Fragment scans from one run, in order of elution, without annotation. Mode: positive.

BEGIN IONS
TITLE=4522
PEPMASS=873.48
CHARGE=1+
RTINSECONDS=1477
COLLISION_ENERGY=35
417.00 173
579.09 999
710.91 129
END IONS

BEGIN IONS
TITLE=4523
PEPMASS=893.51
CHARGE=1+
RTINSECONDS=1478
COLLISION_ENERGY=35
401.11 37
418.87 122
436.93 31
550.89 33
562.94 89
568.81 34
580.72 224
598.35 84
598.99 266
712.70 166
730.77 999
742.88 78
760.29 245
760.92 733
874.10 38
874.72 168
END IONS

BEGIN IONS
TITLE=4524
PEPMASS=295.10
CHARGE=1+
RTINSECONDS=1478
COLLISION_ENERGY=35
114.68 98
144.71 60
162.64 124
239.97 152
240.64 155
256.90 30
258.56 999
276.72 237
277.79 38
END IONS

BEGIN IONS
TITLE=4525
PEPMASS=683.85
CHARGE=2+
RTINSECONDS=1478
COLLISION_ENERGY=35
299.87 72
384.77 40
456.14 29
505.77 53
521.30 29
522.05 96
527.95 56
528.87 86
536.93 921
603.03 87
617.99 135
618.76 64
684.18 999
748.91 55
893.15 40
910.81 51
1073.03 80
1235.27 72
END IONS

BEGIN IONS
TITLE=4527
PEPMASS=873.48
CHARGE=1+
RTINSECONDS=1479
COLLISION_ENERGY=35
417.03 201
579.02 999
711.09 93
741.13 34
END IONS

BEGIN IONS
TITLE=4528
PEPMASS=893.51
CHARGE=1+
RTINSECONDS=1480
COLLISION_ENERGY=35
401.08 61
419.02 105
436.90 33
563.08 110
568.84 41
580.29 42
580.96 202
598.79 336
712.73 156
730.79 857
742.63 83
760.72 999
874.63 201
END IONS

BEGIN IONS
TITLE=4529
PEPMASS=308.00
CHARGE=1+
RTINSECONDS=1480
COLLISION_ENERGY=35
168.84 1
212.09 1
220.86 1
233.89 1
249.91 1
261.74 1
262.87 1
266.77 1
271.84 1
272.76 1
278.80 1
279.88 1
287.96 1
307.66 999
END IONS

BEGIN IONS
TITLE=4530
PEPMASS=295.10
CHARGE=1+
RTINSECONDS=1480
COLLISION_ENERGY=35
114.60 24
144.69 13
162.48 30
239.60 14
240.53 56
258.52 196
276.69 54
294.71 999
END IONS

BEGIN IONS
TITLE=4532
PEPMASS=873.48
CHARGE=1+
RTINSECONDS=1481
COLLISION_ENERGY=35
272.89 31
416.98 208
435.01 35
578.99 999
710.95 120
741.10 56
END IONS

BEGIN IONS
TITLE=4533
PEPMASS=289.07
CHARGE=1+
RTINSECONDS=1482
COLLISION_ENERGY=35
270.73 6
288.73 999
END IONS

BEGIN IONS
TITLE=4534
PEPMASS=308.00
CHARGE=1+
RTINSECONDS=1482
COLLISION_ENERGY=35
108.85 1
130.90 1
182.01 1
182.86 1
194.77 1
225.96 1
248.89 1
250.00 1
261.75 1
262.82 1
266.92 1
271.84 1
282.93 1
284.18 1
287.79 1
289.71 3
290.75 2
307.64 999
END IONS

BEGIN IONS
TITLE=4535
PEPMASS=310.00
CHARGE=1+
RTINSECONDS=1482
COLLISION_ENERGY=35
138.91 1
221.97 1
237.93 1
249.73 1
251.91 1
263.78 1
264.78 1
267.19 1
267.85 3
273.90 1
274.97 1
282.06 1
288.96 1
289.77 1
291.80 5
292.79 1
295.24 1
309.65 999
END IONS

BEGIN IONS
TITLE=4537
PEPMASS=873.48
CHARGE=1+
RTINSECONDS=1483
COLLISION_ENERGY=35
272.98 34
417.09 206
435.04 49
579.02 999
710.48 35
711.08 98
741.05 53
END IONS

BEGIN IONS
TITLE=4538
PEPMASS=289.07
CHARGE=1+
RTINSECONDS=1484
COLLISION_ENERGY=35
288.78 999
END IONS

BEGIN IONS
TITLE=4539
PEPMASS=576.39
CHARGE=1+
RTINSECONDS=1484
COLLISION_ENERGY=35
519.02 9
576.12 999
END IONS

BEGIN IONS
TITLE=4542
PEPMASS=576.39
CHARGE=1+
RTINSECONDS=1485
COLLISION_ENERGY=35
518.97 7
576.16 999
END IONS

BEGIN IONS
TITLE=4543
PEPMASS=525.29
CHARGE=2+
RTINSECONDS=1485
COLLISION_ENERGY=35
294.67 133
324.57 47
414.03 113
434.53 36
435.17 38
456.40 297
515.56 30
576.04 999
577.11 70
END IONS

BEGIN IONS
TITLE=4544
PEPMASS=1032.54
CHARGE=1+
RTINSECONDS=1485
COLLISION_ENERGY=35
378.10 5
396.09 11
414.03 57
415.03 7
576.10 55
577.24 9
870.21 13
871.36 6
900.23 19
901.28 18
1014.22 31
1015.35 44
1032.28 999
END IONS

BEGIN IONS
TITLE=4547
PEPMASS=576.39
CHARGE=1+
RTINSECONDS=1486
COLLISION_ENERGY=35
576.12 999
END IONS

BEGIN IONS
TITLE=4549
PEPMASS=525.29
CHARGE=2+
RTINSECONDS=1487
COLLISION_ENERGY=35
294.66 145
295.82 30
324.70 42
369.24 33
414.09 85
415.17 72
434.85 43
435.58 55
450.51 30
455.73 34
456.50 235
457.55 79
516.38 31
576.12 999
577.10 664
END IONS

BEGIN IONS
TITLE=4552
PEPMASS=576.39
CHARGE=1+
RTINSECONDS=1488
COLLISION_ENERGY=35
576.16 999
END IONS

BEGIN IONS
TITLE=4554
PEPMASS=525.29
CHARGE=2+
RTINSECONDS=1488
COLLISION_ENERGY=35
294.67 123
324.62 44
414.05 108
415.16 37
435.12 68
449.83 31
455.78 41
456.46 225
457.50 37
516.14 34
576.15 999
577.09 387
END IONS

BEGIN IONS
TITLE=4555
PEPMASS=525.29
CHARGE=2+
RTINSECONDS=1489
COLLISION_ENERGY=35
294.72 143
324.66 46
414.13 101
415.17 56
435.29 92
455.86 62
456.61 238
457.64 55
576.15 999
577.12 508
END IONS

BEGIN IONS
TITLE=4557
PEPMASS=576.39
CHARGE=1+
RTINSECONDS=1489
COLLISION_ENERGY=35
576.12 999
END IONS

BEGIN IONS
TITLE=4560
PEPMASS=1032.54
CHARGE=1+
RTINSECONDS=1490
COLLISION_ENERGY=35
396.08 171
397.06 183
414.02 626
415.08 691
559.18 96
576.15 669
577.16 999
578.25 62
709.27 80
739.20 129
870.57 101
871.19 264
872.32 56
900.54 116
901.34 459
902.26 118
1015.32 769
1016.35 537
END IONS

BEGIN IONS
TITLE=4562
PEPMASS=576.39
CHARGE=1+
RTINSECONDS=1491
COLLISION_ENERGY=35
576.15 999
END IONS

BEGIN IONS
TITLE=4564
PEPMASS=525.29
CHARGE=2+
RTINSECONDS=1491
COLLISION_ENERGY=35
294.68 144
324.65 48
368.80 34
413.98 110
434.91 83
456.42 270
515.96 48
576.06 999
577.17 117
END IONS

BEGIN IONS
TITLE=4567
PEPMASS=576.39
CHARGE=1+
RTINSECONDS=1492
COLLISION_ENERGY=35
576.07 999
END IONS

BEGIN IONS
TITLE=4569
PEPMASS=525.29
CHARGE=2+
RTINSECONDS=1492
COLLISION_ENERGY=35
294.68 122
324.71 44
414.05 99
415.09 52
434.87 46
435.55 32
456.41 258
457.47 72
516.32 37
576.11 999
577.16 588
END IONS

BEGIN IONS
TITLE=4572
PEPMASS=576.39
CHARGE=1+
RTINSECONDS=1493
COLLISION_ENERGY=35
519.14 5
576.07 999
END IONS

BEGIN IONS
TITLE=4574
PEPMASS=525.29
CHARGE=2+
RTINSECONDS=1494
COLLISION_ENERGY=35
294.67 135
324.58 46
414.09 87
415.09 53
434.88 38
435.58 36
450.30 31
455.80 40
456.44 220
457.50 66
516.34 33
576.15 999
577.13 553
END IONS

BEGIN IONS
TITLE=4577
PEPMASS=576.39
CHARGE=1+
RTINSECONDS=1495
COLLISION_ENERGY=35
519.07 6
576.07 999
END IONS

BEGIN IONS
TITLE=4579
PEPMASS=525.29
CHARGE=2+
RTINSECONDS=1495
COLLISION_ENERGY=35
294.64 121
324.62 41
414.04 131
434.97 63
455.82 39
456.51 259
515.83 39
576.14 999
577.19 161
END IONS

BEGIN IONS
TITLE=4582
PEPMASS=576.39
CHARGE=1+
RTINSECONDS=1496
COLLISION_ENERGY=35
576.16 999
END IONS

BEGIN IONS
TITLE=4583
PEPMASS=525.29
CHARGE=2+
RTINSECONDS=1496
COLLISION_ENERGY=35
294.68 123
324.72 41
368.99 33
414.03 102
435.25 54
449.94 32
455.84 49
456.51 233
516.20 45
576.11 999
577.22 328
END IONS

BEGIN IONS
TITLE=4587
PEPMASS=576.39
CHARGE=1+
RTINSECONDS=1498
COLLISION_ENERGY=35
576.11 999
END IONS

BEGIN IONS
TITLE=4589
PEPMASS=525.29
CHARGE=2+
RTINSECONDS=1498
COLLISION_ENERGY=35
294.73 155
324.58 46
413.99 127
434.93 72
455.92 53
456.53 248
516.10 47
576.12 999
577.17 157
END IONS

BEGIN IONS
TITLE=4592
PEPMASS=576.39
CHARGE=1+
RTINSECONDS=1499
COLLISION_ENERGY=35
518.89 5
576.13 999
END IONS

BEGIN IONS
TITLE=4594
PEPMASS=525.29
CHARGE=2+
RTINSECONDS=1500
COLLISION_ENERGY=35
294.68 138
324.68 54
414.01 125
435.05 65
456.43 264
576.12 999
577.09 45
END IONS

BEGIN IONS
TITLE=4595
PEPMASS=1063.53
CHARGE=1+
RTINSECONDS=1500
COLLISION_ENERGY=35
324.66 39
396.98 44
414.98 561
486.30 36
576.30 89
576.90 999
738.90 546
882.92 52
900.21 44
900.89 502
1045.08 59
1046.33 54
END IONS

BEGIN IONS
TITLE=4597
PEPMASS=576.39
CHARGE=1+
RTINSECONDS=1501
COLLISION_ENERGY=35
576.13 999
END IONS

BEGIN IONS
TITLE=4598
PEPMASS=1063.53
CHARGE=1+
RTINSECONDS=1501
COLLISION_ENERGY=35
397.02 30
414.96 524
486.36 42
576.95 999
738.87 446
883.11 35
900.04 34
900.81 464
1044.86 65
1046.25 84
END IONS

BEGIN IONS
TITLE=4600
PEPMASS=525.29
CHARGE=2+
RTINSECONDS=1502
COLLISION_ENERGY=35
294.67 135
324.63 42
368.96 31
414.07 125
435.02 45
455.78 58
456.42 258
515.87 62
576.10 999
577.22 63
END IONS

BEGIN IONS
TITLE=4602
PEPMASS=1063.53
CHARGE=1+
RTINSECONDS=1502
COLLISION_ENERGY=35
414.95 446
416.10 35
576.94 999
720.89 34
738.41 80
739.08 431
900.83 467
902.28 41
1044.75 56
1046.33 174
END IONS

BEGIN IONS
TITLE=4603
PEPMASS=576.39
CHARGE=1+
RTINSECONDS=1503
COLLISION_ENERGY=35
415.16 5
576.10 999
END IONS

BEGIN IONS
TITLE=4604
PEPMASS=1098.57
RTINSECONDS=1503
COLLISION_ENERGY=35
896.23 32
1037.12 104
1060.16 35
1063.02 999
1071.30 43
1079.17 57
1080.18 69
1091.81 34
1098.89 53
END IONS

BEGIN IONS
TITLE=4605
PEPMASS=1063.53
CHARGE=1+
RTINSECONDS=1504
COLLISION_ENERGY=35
398.07 105
399.10 36
415.01 258
416.03 561
417.11 61
560.07 46
576.97 304
578.08 999
579.19 80
738.96 163
740.00 367
884.05 51
901.14 105
902.05 579
903.22 66
1045.78 68
1046.40 397
1047.34 427
END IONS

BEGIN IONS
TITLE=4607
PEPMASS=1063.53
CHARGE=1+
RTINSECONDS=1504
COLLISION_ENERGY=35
397.11 38
398.12 39
414.98 549
416.13 166
576.97 999
578.21 138
738.89 559
882.93 75
900.37 140
901.03 421
902.21 171
1045.00 49
1046.25 800
END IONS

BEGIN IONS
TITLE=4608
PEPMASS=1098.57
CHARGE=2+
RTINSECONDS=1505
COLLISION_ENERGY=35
823.24 31
1037.36 68
1038.37 31
1047.67 59
1051.23 34
1063.04 999
1080.79 51
1086.27 34
1157.56 75
1336.89 63
END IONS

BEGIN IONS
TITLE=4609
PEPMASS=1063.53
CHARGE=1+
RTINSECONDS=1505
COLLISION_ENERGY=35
398.09 138
415.10 181
416.14 699
417.22 107
560.31 35
577.07 315
578.11 999
579.16 106
739.16 155
740.11 322
900.84 42
902.14 546
903.23 136
1046.31 650
1047.45 805
END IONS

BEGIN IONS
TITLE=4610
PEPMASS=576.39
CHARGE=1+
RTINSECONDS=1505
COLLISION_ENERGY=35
415.13 11
576.15 999
END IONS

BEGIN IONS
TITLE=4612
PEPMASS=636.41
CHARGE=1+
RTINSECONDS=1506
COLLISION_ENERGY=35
576.11 966
577.15 142
636.02 999
END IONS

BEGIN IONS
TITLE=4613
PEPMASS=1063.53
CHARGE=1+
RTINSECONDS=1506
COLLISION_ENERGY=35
398.10 61
415.02 321
416.06 164
486.46 36
576.91 784
578.24 188
738.88 383
882.95 30
900.86 273
902.21 231
1046.25 999
END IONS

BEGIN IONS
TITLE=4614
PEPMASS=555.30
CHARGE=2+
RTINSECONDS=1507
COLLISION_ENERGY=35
294.57 131
324.79 42
456.34 264
464.77 71
473.99 142
636.04 999
END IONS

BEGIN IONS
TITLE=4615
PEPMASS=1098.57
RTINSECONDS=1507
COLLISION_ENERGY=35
833.43 123
869.87 62
922.24 64
933.66 114
936.09 67
1037.35 79
1038.22 300
1062.93 999
1066.10 107
1072.56 58
1080.34 94
1085.42 124
1086.28 61
1087.27 66
1089.39 79
1092.47 206
1093.35 102
1098.28 166
END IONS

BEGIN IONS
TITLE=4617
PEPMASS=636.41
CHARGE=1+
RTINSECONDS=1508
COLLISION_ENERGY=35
576.17 964
577.09 146
636.09 999
END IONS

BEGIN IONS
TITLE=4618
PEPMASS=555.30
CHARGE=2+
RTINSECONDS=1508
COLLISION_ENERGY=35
294.70 138
324.66 53
455.83 41
456.52 206
464.89 47
473.98 136
545.93 33
636.06 999
637.14 39
END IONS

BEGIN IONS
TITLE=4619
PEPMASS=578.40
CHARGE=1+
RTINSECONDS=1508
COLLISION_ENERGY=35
416.06 12
578.15 999
END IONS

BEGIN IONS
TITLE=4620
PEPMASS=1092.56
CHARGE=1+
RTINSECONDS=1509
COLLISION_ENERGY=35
1032.24 999
1033.32 102
1074.21 43
END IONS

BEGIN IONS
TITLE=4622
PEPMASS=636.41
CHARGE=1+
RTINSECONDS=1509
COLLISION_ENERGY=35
576.12 982
577.09 211
636.08 999
END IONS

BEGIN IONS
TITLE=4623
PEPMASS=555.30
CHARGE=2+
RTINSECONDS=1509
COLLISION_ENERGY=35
294.64 130
324.63 45
455.57 31
456.44 250
464.89 53
474.05 143
546.00 32
636.02 999
637.08 36
END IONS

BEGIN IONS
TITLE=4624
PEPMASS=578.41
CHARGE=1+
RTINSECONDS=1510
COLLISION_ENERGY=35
415.89 11
578.12 999
END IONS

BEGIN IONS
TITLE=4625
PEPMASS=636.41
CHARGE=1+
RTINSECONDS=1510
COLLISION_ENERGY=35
577.04 999
578.10 80
END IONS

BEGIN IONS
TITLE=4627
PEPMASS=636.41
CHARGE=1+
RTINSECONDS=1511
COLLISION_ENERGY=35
576.11 899
577.14 200
636.11 999
END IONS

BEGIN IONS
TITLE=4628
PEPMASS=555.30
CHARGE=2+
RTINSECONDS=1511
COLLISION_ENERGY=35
294.70 139
324.63 49
398.72 31
455.84 60
456.47 195
464.79 74
473.97 140
636.02 999
637.11 100
END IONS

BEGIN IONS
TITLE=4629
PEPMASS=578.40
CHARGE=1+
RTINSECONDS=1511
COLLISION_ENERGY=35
578.14 999
END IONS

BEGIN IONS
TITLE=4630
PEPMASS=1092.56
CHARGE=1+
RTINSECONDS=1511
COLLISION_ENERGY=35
474.04 31
1032.21 999
1033.32 101
1074.22 33
END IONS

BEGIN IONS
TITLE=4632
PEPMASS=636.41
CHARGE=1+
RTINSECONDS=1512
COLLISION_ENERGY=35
576.08 990
577.10 140
636.11 999
END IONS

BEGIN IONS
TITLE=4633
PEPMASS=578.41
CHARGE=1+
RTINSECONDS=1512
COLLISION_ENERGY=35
578.19 999
END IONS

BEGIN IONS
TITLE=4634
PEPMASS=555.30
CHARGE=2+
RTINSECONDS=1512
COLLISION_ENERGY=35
294.72 141
324.68 47
455.65 53
456.49 212
464.84 68
474.04 153
545.82 47
636.04 999
END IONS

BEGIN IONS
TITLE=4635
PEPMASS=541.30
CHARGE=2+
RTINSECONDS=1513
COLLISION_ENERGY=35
324.62 203
369.85 65
416.07 174
450.82 118
485.76 54
486.44 228
532.13 36
535.20 100
578.14 999
579.04 41
END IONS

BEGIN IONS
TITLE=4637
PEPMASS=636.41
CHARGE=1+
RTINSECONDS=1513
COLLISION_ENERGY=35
576.15 917
577.09 205
636.05 999
END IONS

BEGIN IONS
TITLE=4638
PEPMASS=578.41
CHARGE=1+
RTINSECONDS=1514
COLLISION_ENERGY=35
578.13 999
END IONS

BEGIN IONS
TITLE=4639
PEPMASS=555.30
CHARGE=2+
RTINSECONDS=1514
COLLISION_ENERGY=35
294.68 132
324.62 50
455.67 33
456.53 220
464.80 46
473.94 150
545.90 38
636.03 999
END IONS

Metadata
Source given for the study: Solanum lycopersicum
MS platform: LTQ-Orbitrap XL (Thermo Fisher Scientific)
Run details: organism: Solanum lycopersicum; dev stage: stage 3 fruit; tissue: fruit; ecotype: Micro-Tom; cultivar: Micro-Tom
Data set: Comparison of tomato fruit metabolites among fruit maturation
